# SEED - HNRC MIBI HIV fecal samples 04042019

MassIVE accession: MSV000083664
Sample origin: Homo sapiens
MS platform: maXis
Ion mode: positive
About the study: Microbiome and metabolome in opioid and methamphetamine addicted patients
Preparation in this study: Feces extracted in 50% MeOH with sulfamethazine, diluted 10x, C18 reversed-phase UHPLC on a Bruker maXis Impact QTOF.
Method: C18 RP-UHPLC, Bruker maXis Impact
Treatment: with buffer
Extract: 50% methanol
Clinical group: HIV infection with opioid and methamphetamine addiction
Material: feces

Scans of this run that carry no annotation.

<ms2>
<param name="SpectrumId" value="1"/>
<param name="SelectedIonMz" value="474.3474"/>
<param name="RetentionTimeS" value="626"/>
<mz_values>474.3481 472.3292 471.3323 208.0453 82.9469 80.9516</mz_values>
<intensity_values>1.00 0.32 0.13 0.09 0.05 0.06</intensity_values>
</ms2>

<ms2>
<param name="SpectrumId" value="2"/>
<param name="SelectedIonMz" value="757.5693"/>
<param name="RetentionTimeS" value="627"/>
<mz_values>757.5704 725.5240 699.5098 419.2668 310.2922</mz_values>
<intensity_values>1.00 0.01 0.01 0.01 0.01</intensity_values>
</ms2>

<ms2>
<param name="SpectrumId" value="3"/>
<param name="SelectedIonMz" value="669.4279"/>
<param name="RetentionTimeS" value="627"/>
<mz_values>669.4288 667.7950 667.6765 667.4645 667.4007 447.3096 216.9291</mz_values>
<intensity_values>1.00 0.15 0.01 0.12 0.01 0.01 0.01</intensity_values>
</ms2>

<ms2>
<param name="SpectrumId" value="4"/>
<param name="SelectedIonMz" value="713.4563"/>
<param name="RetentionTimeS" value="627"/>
<mz_values>713.4546 711.4632 711.1756 254.2153 226.9567</mz_values>
<intensity_values>1.00 0.01 0.01 0.07 0.01</intensity_values>
</ms2>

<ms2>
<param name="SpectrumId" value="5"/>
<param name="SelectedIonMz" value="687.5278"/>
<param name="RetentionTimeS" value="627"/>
<mz_values>687.5280 685.4152 684.5938 216.9280</mz_values>
<intensity_values>1.00 0.01 0.01 0.01</intensity_values>
</ms2>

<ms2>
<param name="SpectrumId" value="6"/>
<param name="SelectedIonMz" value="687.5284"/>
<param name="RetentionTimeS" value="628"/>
<mz_values>687.5276 685.4084 667.4814 463.3607 285.2748 284.2721</mz_values>
<intensity_values>1.00 0.01 0.01 0.01 0.01 0.01</intensity_values>
</ms2>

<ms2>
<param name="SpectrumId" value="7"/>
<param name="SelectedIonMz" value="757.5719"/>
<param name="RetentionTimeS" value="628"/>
<mz_values>757.5706 757.4846 756.7103</mz_values>
<intensity_values>1.00 0.16 0.01</intensity_values>
</ms2>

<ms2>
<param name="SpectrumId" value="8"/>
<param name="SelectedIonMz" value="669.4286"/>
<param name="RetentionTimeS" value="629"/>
<mz_values>669.4294 667.7997 667.4634 666.4650 430.2814 271.1633 226.9568 216.9273 206.9025</mz_values>
<intensity_values>1.00 0.13 0.12 0.01 0.01 0.01 0.01 0.01 0.01</intensity_values>
</ms2>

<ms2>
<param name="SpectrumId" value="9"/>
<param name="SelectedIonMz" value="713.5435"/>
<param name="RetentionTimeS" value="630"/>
<mz_values>713.5436 309.2869 254.2177 226.9545</mz_values>
<intensity_values>1.00 0.01 0.03 0.01</intensity_values>
</ms2>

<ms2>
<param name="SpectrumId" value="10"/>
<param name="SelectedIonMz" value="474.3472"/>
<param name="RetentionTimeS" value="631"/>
<mz_values>474.3489 472.3303 471.3386 209.0516 208.0482 184.8945 138.9094 90.9783 82.9488 80.9480</mz_values>
<intensity_values>1.00 0.07 0.08 0.06 0.07 0.06 0.03 0.03 0.03 0.04</intensity_values>
</ms2>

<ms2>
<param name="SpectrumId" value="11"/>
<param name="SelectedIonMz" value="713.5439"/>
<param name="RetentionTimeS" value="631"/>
<mz_values>713.5432 255.2200 254.2171</mz_values>
<intensity_values>1.00 0.01 0.03</intensity_values>
</ms2>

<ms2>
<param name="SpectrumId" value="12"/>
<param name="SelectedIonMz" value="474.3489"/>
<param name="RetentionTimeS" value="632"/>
<mz_values>474.3472 472.3462 471.3682 209.0513 208.0480 90.9821</mz_values>
<intensity_values>1.00 0.08 0.08 0.07 0.15 0.05</intensity_values>
</ms2>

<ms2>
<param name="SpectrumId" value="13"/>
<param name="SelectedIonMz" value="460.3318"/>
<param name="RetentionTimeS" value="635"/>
<mz_values>460.3310 195.0406 194.0317 80.9512</mz_values>
<intensity_values>1.00 0.10 0.11 0.04</intensity_values>
</ms2>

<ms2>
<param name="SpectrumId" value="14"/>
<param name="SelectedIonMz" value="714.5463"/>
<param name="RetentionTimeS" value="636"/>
<mz_values>714.5428 713.0320 712.5135 712.1679 711.6075 255.2238 254.2159 216.9296 90.9777</mz_values>
<intensity_values>1.00 0.04 0.04 0.04 0.06 0.04 0.09 0.04 0.06</intensity_values>
</ms2>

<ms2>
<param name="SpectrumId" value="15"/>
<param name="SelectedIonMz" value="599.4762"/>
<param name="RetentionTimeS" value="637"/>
<mz_values>599.4746 597.3458</mz_values>
<intensity_values>1.00 0.09</intensity_values>
</ms2>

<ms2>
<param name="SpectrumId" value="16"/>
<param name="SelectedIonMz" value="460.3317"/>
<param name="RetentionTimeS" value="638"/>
<mz_values>460.3317 343.2257 244.8461 196.0386 195.0382 194.0315 90.9802 80.9504</mz_values>
<intensity_values>1.00 0.01 0.01 0.02 0.07 0.18 0.01 0.01</intensity_values>
</ms2>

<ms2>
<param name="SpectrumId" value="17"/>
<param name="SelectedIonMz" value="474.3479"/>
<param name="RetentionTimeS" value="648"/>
<mz_values>474.3456 472.3660 471.3358 210.0404 209.0528 208.0483</mz_values>
<intensity_values>1.00 0.03 0.03 0.02 0.08 0.16</intensity_values>
</ms2>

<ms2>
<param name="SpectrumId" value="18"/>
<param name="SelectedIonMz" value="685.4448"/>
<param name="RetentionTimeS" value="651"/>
<mz_values>685.4451 403.3034 282.2872</mz_values>
<intensity_values>1.00 0.01 0.01</intensity_values>
</ms2>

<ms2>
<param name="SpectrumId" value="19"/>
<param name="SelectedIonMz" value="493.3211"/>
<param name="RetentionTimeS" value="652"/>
<mz_values>493.3208 491.3832 491.3164 490.3773 381.1969 243.1247 232.0929 187.0400 171.0673</mz_values>
<intensity_values>1.00 0.06 0.01 0.11 0.01 0.01 0.01 0.01 0.01</intensity_values>
</ms2>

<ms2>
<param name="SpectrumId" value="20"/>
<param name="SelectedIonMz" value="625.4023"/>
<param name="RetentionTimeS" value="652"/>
<mz_values>625.4009 623.0422 622.0378 540.0149</mz_values>
<intensity_values>1.00 0.20 0.87 0.09</intensity_values>
</ms2>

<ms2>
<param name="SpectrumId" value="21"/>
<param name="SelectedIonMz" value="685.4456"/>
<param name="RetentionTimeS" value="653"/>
<mz_values>685.4452 685.3190 684.9954 684.4929</mz_values>
<intensity_values>1.00 0.01 0.01 0.01</intensity_values>
</ms2>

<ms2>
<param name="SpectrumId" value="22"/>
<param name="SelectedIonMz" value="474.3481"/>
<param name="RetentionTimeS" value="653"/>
<mz_values>474.3471 472.3277 471.3360 210.0437 209.0537 208.0477</mz_values>
<intensity_values>1.00 0.01 0.01 0.01 0.06 0.11</intensity_values>
</ms2>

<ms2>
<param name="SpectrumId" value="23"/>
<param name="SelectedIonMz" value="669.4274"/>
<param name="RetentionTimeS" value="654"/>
<mz_values>669.4286 490.3418</mz_values>
<intensity_values>1.00 0.01</intensity_values>
</ms2>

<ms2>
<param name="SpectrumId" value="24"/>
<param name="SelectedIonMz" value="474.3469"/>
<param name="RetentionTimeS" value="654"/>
<mz_values>474.3469 471.3351 210.0522 209.0542 208.0472</mz_values>
<intensity_values>1.00 0.01 0.01 0.07 0.14</intensity_values>
</ms2>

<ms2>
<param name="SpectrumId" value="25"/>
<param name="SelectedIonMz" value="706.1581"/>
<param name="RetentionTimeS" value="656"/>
<mz_values>706.1555 625.3958 551.3478 277.2177 233.1849</mz_values>
<intensity_values>1.00 0.19 0.11 0.12 0.07</intensity_values>
</ms2>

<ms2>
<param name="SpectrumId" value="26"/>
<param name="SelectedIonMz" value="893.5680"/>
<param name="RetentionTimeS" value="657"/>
<mz_values>893.5672 890.5632 616.2696 615.2678 541.2538 540.2531 539.2509</mz_values>
<intensity_values>0.38 0.04 0.11 0.23 0.07 0.35 1.00</intensity_values>
</ms2>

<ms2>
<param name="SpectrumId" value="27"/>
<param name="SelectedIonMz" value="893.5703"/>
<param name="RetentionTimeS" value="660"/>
<mz_values>893.5650 890.5688 616.2675 615.2635 541.2600 540.2556 539.2496 538.2368</mz_values>
<intensity_values>0.30 0.07 0.11 0.14 0.06 0.41 1.00 0.05</intensity_values>
</ms2>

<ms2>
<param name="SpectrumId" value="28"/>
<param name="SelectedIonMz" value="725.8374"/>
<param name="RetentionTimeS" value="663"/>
<mz_values>725.8403 686.4455 685.4399 513.3634 226.9519 216.9240 158.9714</mz_values>
<intensity_values>1.00 0.14 0.34 0.08 0.06 0.05 0.06</intensity_values>
</ms2>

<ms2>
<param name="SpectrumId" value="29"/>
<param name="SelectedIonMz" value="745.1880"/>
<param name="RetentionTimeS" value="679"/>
<mz_values>745.1851 743.5977 729.8854 409.7669 216.9228</mz_values>
<intensity_values>1.00 0.05 0.06 0.04 0.04</intensity_values>
</ms2>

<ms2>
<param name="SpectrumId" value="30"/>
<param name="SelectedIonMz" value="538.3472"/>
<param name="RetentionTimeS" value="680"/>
<mz_values>538.3486 300.3129 299.3102 283.2868 282.2838 281.2991</mz_values>
<intensity_values>0.35 0.05 0.19 0.24 1.00 0.19</intensity_values>
</ms2>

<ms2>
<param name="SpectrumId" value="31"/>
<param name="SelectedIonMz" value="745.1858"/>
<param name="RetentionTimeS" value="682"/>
<mz_values>745.1841 743.5826 669.4197 610.4926 609.4863 327.2306 186.1281</mz_values>
<intensity_values>1.00 0.05 0.06 0.09 0.06 0.09 0.07</intensity_values>
</ms2>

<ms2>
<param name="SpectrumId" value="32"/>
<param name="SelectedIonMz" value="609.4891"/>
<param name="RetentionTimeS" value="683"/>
<mz_values>609.4911 328.2340 327.2313</mz_values>
<intensity_values>0.27 0.18 1.00</intensity_values>
</ms2>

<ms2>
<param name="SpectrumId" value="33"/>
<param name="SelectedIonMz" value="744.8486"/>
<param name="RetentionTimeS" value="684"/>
<mz_values>744.8482 741.5914 730.0852 703.5223 669.4346 610.4881 609.4910 434.3088 328.2274 327.2353 226.9575</mz_values>
<intensity_values>1.00 0.05 0.06 0.06 0.08 0.09 0.15 0.13 0.05 0.10 0.08</intensity_values>
</ms2>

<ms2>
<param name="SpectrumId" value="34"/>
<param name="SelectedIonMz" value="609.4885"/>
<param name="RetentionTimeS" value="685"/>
<mz_values>609.4888 329.2388 328.2337 327.2325 158.9630</mz_values>
<intensity_values>0.44 0.06 0.17 1.00 0.04</intensity_values>
</ms2>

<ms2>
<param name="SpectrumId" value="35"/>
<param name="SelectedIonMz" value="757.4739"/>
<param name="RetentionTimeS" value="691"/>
<mz_values>757.4788 467.3140</mz_values>
<intensity_values>1.00 0.03</intensity_values>
</ms2>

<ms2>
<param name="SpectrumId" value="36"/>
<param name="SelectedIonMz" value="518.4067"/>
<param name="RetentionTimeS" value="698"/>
<mz_values>518.4058 516.4915 515.3558</mz_values>
<intensity_values>1.00 0.03 0.08</intensity_values>
</ms2>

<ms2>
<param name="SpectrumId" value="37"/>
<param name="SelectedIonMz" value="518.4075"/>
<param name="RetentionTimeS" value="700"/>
<mz_values>518.4068 516.3572 515.3594 184.8936 158.9657</mz_values>
<intensity_values>1.00 0.11 0.11 0.03 0.06</intensity_values>
</ms2>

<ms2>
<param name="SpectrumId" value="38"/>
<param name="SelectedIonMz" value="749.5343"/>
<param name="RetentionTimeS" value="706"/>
<mz_values>749.5282 747.8928 747.6988 747.5693 670.4214 669.4212 276.1940 95.0885</mz_values>
<intensity_values>1.00 0.07 0.05 0.03 0.03 0.07 0.07 0.03</intensity_values>
</ms2>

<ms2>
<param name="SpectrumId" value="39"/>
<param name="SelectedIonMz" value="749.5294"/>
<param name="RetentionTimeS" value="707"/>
<mz_values>749.5300 747.8989 747.7113 747.5044 671.4368 669.4220 277.2150 276.1976 226.9500</mz_values>
<intensity_values>1.00 0.02 0.02 0.02 0.03 0.05 0.03 0.10 0.04</intensity_values>
</ms2>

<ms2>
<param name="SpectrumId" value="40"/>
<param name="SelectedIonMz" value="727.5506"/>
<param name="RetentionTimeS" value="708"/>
<mz_values>724.4850 686.4481 685.4397 255.2169 254.2146 226.9518 158.9639</mz_values>
<intensity_values>0.05 0.05 0.18 0.17 1.00 0.06 0.07</intensity_values>
</ms2>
